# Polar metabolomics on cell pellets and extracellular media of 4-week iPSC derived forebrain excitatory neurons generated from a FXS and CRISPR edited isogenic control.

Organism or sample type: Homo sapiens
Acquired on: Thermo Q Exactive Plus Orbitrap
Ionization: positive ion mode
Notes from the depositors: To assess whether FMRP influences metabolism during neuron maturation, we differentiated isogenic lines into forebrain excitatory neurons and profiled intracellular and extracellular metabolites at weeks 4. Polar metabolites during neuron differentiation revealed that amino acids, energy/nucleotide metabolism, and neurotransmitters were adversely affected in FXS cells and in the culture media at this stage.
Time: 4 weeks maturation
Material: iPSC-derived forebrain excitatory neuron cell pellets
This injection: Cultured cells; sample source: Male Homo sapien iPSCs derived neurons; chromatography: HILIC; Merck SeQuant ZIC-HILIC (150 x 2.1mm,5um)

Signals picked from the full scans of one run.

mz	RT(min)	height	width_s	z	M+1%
250.051	8.16	5.9e5	16	-	-
85.029	8.16	2.3e5	23	-	-
210.197	8.16	2.3e5	28	-	-
147.065	8.16	1.7e5	11	-	-
182.165	8.16	1.6e5	21	-	-
111.069	8.16	1.5e5	19	-	-
147.134	8.16	1.5e5	11	-	-
331.070	8.16	9.7e4	11	-	-
130.046	8.19	5.1e5	16	-	-
272.172	8.19	2.1e5	20	-	-
346.047	8.19	1.8e5	20	-	-
441.176	8.21	2.5e5	13	-	-
352.124	8.21	2.3e5	6	-	-
209.033	8.21	2.0e5	17	-	-
377.185	8.21	1.6e5	11	-	-
374.106	8.21	1.2e5	7	-	-
148.087	8.21	1.0e5	14	-	-
315.143	8.24	4.9e5	11	-	-
417.143	8.24	1.8e5	13	-	-
261.144	8.24	1.7e5	14	-	-
134.072	8.24	1.1e5	16	-	-
224.112	8.26	1.7e5	21	-	-
134.118	8.26	9.8e4	10	-	-
190.071	8.28	8.0e5	14	-	-
158.154	8.28	7.2e5	23	1	12
116.144	8.28	4.1e5	18	-	-
119.090	8.28	1.7e5	21	-	-
514.142	8.28	1.7e5	11	-	-
172.061	8.28	1.6e5	20	-	-
168.138	8.28	1.3e5	17	-	-
184.047	8.31	3.9e5	6	-	-
473.120	8.31	3.9e5	26	-	-
361.183	8.31	2.3e5	16	-	-
136.062	8.33	7.6e5	61	-	-
284.033	8.33	3.6e5	33	-	-
183.991	8.33	2.6e5	7	-	-
284.197	8.33	1.3e5	10	-	-
513.139	8.35	7.3e5	16	-	-
105.068	8.35	4.1e5	11	-	-
192.025	8.35	2.5e5	14	-	-
246.181	8.35	1.6e5	13	-	-
264.054	8.35	1.4e5	10	-	-
158.045	8.35	1.3e5	11	-	-
325.179	8.38	4.3e5	10	-	-
184.096	8.38	4.1e5	16	-	-
142.123	8.38	4.0e5	11	-	-
443.093	8.38	1.9e5	16	-	-
136.087	8.38	1.8e5	24	-	-
375.090	8.38	1.8e5	9	-	-
98.985	8.40	7.7e5	11	-	-
127.087	8.40	6.9e5	16	-	-
207.059	8.40	5.1e5	20	-	-
99.056	8.40	3.2e5	30	-	-
449.088	8.40	2.2e5	16	-	-
167.154	8.40	1.9e5	11	-	-
80.050	8.42	8.3e5	17	-	-
381.103	8.42	3.3e5	21	-	-
194.085	8.42	3.1e5	63	-	-
79.042	8.42	3.0e5	16	-	-
116.107	8.42	2.5e5	13	-	-
291.640	8.42	2.1e5	24	-	-
110.060	8.42	1.8e5	33	-	-
491.157	8.42	1.6e5	16	-	-
153.077	8.45	4.3e5	24	-	-
263.049	8.45	3.6e5	23	-	-
315.158	8.45	2.5e5	14	-	-
184.054	8.47	7.5e5	10	-	-
297.588	8.47	4.5e5	10	-	-
405.095	8.47	2.6e5	20	-	-
184.028	8.47	2.6e5	25	-	-
143.154	8.47	1.6e5	26	-	-
405.182	8.50	7.0e5	35	-	-
264.047	8.50	3.3e5	30	-	-
72.056	8.52	4.7e5	11	-	-
73.040	8.52	3.7e5	13	-	-
149.058	8.52	3.6e5	23	-	-
117.066	8.52	3.4e5	13	-	-
157.097	8.52	2.1e5	23	-	-
100.051	8.54	8.7e5	14	-	-
238.045	8.54	5.9e5	24	-	-
195.123	8.54	3.1e5	17	-	-
85.029	8.54	2.5e5	17	-	-
306.130	8.57	6.6e5	18	-	-
396.164	8.57	4.2e5	16	-	-
572.187	8.57	3.7e5	16	-	-
370.147	8.57	2.9e5	10	-	-
103.059	8.57	2.5e5	20	-	-
158.165	8.57	2.4e5	20	-	-
604.177	8.57	2.2e5	10	-	-
118.058	8.59	6.0e5	11	-	-
139.018	8.59	4.8e5	54	-	-
131.034	8.59	2.8e5	25	-	-
120.102	8.59	2.3e5	30	-	-
372.319	8.59	2.2e5	23	-	-
185.293	8.59	2.1e5	13	-	-
198.053	8.61	5.7e5	20	-	-
263.054	8.64	5.5e5	23	-	-
286.591	8.64	3.1e5	10	-	-
74.024	8.64	2.9e5	14	-	-
71.073	8.64	1.9e5	17	-	-
